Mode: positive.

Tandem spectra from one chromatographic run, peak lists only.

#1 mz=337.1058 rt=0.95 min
337.1032 | 999
254.1167 | 117
84.0786 | 113
234.0815 | 105
259.0649 | 94
278.0679 | 94
318.1763 | 94
308.1467 | 90
163.0327 | 86
298.1270 | 70
182.9860 | 66
280.9951 | 66
216.0084 | 62
227.1161 | 62

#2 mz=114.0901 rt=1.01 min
114.0898 | 999
90.9433 | 45

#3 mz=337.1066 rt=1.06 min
337.1069 | 999
197.1284 | 205
120.0880 | 100
181.0495 | 100
320.1067 | 90
155.0681 | 86
212.0961 | 81
265.0257 | 76
231.0850 | 71
274.0399 | 71
296.8775 | 52

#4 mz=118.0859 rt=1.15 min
118.0872 | 999
106.9389 | 66

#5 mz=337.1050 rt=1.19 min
337.1071 | 999
183.0671 | 77
217.9287 | 62
305.0368 | 58
187.0194 | 53
321.1161 | 53
261.0383 | 51
280.1599 | 51
167.1003 | 49
230.0597 | 49
334.8833 | 49
236.0231 | 47
285.0723 | 47
251.0299 | 45

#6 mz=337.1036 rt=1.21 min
337.1068 | 999
335.1624 | 120
231.0493 | 117
278.9983 | 92
231.1312 | 80
321.1368 | 71
147.9703 | 61
158.9924 | 55
256.9848 | 46
277.0183 | 46
182.0557 | 40
334.6699 | 34

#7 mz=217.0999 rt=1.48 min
144.0809 | 999
217.1013 | 851
105.0366 | 99
193.1222 | 97
151.9590 | 75
195.0346 | 71
195.1184 | 68
209.9851 | 66
215.0819 | 64
156.0675 | 59
173.9877 | 59
174.9528 | 52
115.0655 | 49
144.0583 | 49

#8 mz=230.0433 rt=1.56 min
230.0466 | 999
215.0153 | 141
85.1001 | 119
115.0023 | 102
209.1180 | 102
115.0409 | 88
187.9260 | 88
225.9482 | 80

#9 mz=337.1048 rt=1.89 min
337.1009 | 999
329.6632 | 101
321.0815 | 84
206.7671 | 79
302.0569 | 79
335.0093 | 79
335.1792 | 79
265.1211 | 76
187.1046 | 73
214.9903 | 65
335.1429 | 63
253.8282 | 60
221.0015 | 57
261.0168 | 57

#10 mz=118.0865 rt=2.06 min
118.0856 | 999
118.3200 | 206
118.3691 | 55

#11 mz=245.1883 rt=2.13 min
86.0967 | 999
245.1905 | 642
87.1037 | 153
215.0962 | 137
142.9543 | 120
105.0687 | 112
120.0926 | 112
222.0253 | 112
229.0758 | 104
200.0937 | 100
198.1452 | 95
112.0477 | 91
207.9691 | 91
101.0584 | 87

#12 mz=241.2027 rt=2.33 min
241.2015 | 999
114.1055 | 163
173.1397 | 128
163.1119 | 109
123.0439 | 93
83.0521 | 86
178.9964 | 73
140.0013 | 70
198.0723 | 64
200.9734 | 61
115.0853 | 48

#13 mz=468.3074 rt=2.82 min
468.3113 | 999
110.0730 | 181
422.3189 | 112
156.0783 | 93
466.2920 | 90
95.0465 | 87
111.0746 | 71
83.0584 | 63
174.1234 | 54
189.1552 | 52
250.1190 | 50
201.0591 | 47
299.0410 | 47
163.1146 | 44

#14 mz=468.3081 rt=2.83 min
468.3104 | 999
148.0745 | 153
196.0955 | 124
466.3083 | 118
111.0585 | 108
433.2831 | 101
166.0670 | 98
110.0617 | 95
321.0585 | 95
293.0952 | 91
123.0460 | 88
143.1168 | 88
156.0747 | 88
226.1227 | 88

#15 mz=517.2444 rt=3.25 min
517.2473 | 999
421.1956 | 844
415.2137 | 777
245.1172 | 762
439.2160 | 690
343.1575 | 463
379.1906 | 449
393.2108 | 415
95.0494 | 396
458.2289 | 391
398.1991 | 381
199.1154 | 372
297.1580 | 362
185.0936 | 333

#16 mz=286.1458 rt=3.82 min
201.0592 | 999
286.1460 | 913
115.0578 | 294
171.0448 | 220
202.0620 | 216
143.0509 | 167
107.0858 | 126
118.9682 | 126
187.1714 | 118
203.0419 | 114
131.0471 | 106
249.1845 | 98
135.0425 | 94
159.0391 | 94

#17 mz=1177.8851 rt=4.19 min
357.2798 | 999
785.5927 | 291
358.2832 | 244
786.5970 | 150
339.2692 | 71
375.2899 | 63
215.1805 | 38
247.1694 | 37
787.5977 | 34
359.2858 | 33
321.2594 | 31
221.1544 | 30

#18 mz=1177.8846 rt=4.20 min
357.2799 | 999
785.5925 | 286
358.2834 | 236
786.5970 | 139
375.2890 | 76
339.2679 | 66
195.1369 | 35
261.1855 | 35
359.2876 | 34
215.1804 | 31

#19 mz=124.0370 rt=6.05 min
124.0365 | 999
124.0882 | 685
123.0881 | 69

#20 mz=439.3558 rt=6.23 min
191.1778 | 999
203.1776 | 794
439.3602 | 766
249.1864 | 646
133.1004 | 195
217.1969 | 180
163.1471 | 135
207.2006 | 132
205.1934 | 129
204.1802 | 107
82.9509 | 98
424.2702 | 95
149.1311 | 91
218.1815 | 91

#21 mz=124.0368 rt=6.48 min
124.0368 | 999
102.9461 | 61

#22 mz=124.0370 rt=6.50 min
124.0352 | 999
78.0366 | 366
101.9480 | 241
83.0597 | 187

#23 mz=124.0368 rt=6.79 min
124.0858 | 999
124.0391 | 299
123.0566 | 162
123.0841 | 150

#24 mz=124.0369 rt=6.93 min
124.0360 | 999
85.0392 | 252
80.0493 | 218
93.0699 | 218

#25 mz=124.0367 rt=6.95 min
124.0372 | 999
97.5116 | 118

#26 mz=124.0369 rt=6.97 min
124.0872 | 999
124.0356 | 336
123.0793 | 106
124.0556 | 65
123.8463 | 51

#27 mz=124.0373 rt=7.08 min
124.0891 | 999
123.0797 | 185
123.0638 | 54

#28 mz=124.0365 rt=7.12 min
124.0366 | 999
107.0586 | 71

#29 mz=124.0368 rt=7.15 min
124.0375 | 999
106.0744 | 161

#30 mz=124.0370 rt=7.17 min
124.0363 | 999
102.9463 | 195

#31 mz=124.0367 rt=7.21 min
124.0347 | 999
83.0592 | 529

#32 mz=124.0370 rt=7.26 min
124.0373 | 999
83.0607 | 320

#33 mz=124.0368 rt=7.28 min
124.0875 | 999
124.0359 | 262
123.0913 | 234
124.0671 | 75

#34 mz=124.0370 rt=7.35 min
124.0372 | 999
114.0707 | 144

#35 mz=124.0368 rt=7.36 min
124.0857 | 999
124.0377 | 546
124.1980 | 43

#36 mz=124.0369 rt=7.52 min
124.0359 | 999
95.1289 | 243

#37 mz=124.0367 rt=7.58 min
124.0369 | 999
107.0595 | 119

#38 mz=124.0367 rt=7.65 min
124.0349 | 999
97.0058 | 183

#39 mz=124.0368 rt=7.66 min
124.0407 | 999
107.0588 | 255

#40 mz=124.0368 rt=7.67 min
124.0867 | 999
123.0893 | 110
124.0358 | 102

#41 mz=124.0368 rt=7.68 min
124.0870 | 999
124.0364 | 264
123.0857 | 96
123.0500 | 43

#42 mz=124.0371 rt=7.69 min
124.0372 | 999
83.0602 | 178

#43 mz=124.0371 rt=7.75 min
124.0869 | 999
124.0379 | 244
123.0830 | 102
123.5903 | 40

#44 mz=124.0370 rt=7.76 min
124.0367 | 999
107.0642 | 206
112.0398 | 160

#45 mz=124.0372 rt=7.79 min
124.0368 | 999
83.0587 | 200
97.0777 | 104

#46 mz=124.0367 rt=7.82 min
124.0374 | 999
112.0367 | 234

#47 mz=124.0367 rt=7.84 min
124.0364 | 999
82.0646 | 153
108.0508 | 111
83.0601 | 98

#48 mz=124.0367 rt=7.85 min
124.0859 | 999
124.0376 | 266
123.0805 | 54
123.9290 | 32

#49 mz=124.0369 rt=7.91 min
124.0366 | 999
83.0601 | 165

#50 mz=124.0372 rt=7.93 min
124.0395 | 999
107.0630 | 235

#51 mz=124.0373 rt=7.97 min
124.0385 | 999
83.0600 | 264

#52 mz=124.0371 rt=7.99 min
124.0360 | 999
83.0586 | 963

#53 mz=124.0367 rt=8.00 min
124.0378 | 999
94.0315 | 337

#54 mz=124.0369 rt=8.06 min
124.0362 | 999
83.0462 | 93

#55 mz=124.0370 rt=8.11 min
124.0880 | 999
124.0368 | 172
123.0870 | 117
122.9865 | 23

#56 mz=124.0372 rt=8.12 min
124.0874 | 999
124.0375 | 202
123.0928 | 50
124.0143 | 41
123.0809 | 39
123.9578 | 27

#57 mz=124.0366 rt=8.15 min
124.0406 | 999
121.9692 | 656

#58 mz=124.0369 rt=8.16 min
124.0348 | 999
83.0610 | 569

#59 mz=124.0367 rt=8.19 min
124.0342 | 999
83.0618 | 516
84.0633 | 278
107.0628 | 262

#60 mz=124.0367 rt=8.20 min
124.0346 | 999
83.0576 | 830
108.0649 | 576
107.0616 | 525

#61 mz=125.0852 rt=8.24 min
125.0849 | 999
83.0610 | 626
85.0389 | 186

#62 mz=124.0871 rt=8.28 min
124.0853 | 999
83.0565 | 53

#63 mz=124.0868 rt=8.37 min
124.0876 | 999
124.0391 | 176
123.0886 | 116
123.0433 | 71

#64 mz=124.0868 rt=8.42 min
124.0865 | 999
83.0553 | 18

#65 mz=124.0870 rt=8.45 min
124.0867 | 999
124.0355 | 152
123.0895 | 102
123.0500 | 19

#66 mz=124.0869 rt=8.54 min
124.0867 | 999
124.0390 | 209
123.0876 | 107
123.9721 | 46

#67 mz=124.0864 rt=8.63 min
124.0858 | 999
83.0559 | 53

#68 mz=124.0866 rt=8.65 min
124.0862 | 999
107.0589 | 48

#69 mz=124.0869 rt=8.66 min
124.0862 | 999
123.0870 | 126
124.0401 | 50
124.1257 | 50

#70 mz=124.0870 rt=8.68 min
124.0871 | 999
123.0894 | 141
124.0355 | 83

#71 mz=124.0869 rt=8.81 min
124.0867 | 999
109.0137 | 16

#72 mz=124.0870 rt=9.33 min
124.0868 | 999
124.0327 | 169
123.0673 | 92
123.0882 | 46

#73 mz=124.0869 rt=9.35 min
124.0869 | 999
108.0704 | 56

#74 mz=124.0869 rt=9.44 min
124.0869 | 999
95.0883 | 17

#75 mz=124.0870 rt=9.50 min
124.0866 | 999
83.0589 | 67

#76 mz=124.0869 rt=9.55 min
124.0866 | 999
83.0596 | 52

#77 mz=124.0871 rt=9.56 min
124.0872 | 999
83.0599 | 114

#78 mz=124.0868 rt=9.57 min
124.0857 | 999
107.0495 | 56

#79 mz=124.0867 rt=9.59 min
124.0873 | 999
83.0593 | 44

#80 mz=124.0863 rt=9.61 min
124.0865 | 999
82.9334 | 18

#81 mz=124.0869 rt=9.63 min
124.0874 | 999
83.0606 | 32

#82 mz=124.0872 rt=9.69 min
124.0862 | 999
123.0864 | 128
124.0348 | 77
124.0653 | 64
123.0571 | 31

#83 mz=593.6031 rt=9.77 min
593.6007 | 999
310.3138 | 654
327.3394 | 401
309.3284 | 233
311.3155 | 153
328.3430 | 101
309.2760 | 27
99.0488 | 24
312.3222 | 24
281.2884 | 23
575.5840 | 22
299.3041 | 22

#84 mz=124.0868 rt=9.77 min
124.0871 | 999
85.0399 | 87

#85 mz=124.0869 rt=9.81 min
124.0876 | 999
123.0861 | 119
124.0366 | 27
123.8428 | 18

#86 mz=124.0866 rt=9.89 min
124.0879 | 999
83.0608 | 77
